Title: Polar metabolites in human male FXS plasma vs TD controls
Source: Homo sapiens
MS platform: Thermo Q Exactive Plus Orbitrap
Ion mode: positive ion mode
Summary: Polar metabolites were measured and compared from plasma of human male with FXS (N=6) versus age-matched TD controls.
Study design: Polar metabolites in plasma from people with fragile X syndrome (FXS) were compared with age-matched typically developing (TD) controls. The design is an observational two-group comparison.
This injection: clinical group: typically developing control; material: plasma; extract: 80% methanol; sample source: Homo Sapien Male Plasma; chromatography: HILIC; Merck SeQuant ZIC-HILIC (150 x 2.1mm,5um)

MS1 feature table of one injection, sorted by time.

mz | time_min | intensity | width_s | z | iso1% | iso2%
197.128 | 5.29 | 8.3e4 | 49 | - | - | -
117.139 | 5.29 | 6.3e4 | 29 | - | - | -
181.133 | 5.29 | 5.9e4 | 10 | - | - | -
149.100 | 5.29 | 5.4e4 | 16 | - | - | -
262.165 | 5.32 | 4.4e5 | 16 | 1 | 11 | -
182.058 | 5.32 | 3.8e5 | 11 | - | - | -
286.128 | 5.32 | 3.0e5 | 17 | - | - | -
128.118 | 5.32 | 1.8e5 | 56 | - | - | -
140.070 | 5.32 | 1.7e5 | 20 | - | - | -
107.967 | 5.32 | 1.4e5 | 11 | - | - | -
319.054 | 5.32 | 1.0e5 | 14 | - | - | -
239.248 | 5.32 | 9.5e4 | 36 | - | - | -
228.134 | 5.32 | 7.8e4 | 22 | - | - | -
434.157 | 5.34 | 5.4e5 | 16 | 1 | 20 | 29
152.118 | 5.34 | 2.8e5 | 54 | - | - | -
129.139 | 5.34 | 1.9e5 | 29 | - | - | -
165.102 | 5.34 | 1.6e5 | 49 | - | - | -
165.062 | 5.34 | 1.6e5 | 19 | - | - | -
136.076 | 5.34 | 1.5e5 | 22 | - | - | -
192.113 | 5.34 | 1.3e5 | 109 | - | - | -
141.121 | 5.34 | 1.2e5 | 46 | - | - | -
365.105 | 5.34 | 1.2e5 | 17 | - | - | -
168.149 | 5.34 | 1.0e5 | 63 | - | - | -
210.112 | 5.34 | 9.3e4 | 50 | - | - | -
291.106 | 5.34 | 8.9e4 | 14 | - | - | -
166.134 | 5.34 | 7.9e4 | 43 | - | - | -
405.199 | 5.34 | 7.6e4 | 44 | - | - | -
102.066 | 5.34 | 7.4e4 | 16 | - | - | -
142.134 | 5.34 | 6.1e4 | 37 | - | - | -
310.114 | 5.34 | 4.7e4 | 11 | - | - | -
98.097 | 5.36 | 4.2e5 | 9 | - | - | -
269.124 | 5.36 | 3.8e5 | 19 | - | - | -
221.092 | 5.36 | 1.4e5 | 23 | - | - | -
163.086 | 5.36 | 1.1e5 | 44 | - | - | -
226.118 | 5.36 | 9.5e4 | 34 | - | - | -
106.099 | 5.36 | 5.3e4 | 10 | - | - | -
215.157 | 5.36 | 4.4e4 | 10 | - | - | -
144.108 | 5.39 | 1.7e5 | 13 | - | - | -
245.149 | 5.39 | 1.6e5 | 21 | - | - | -
132.106 | 5.39 | 1.5e5 | 11 | - | - | -
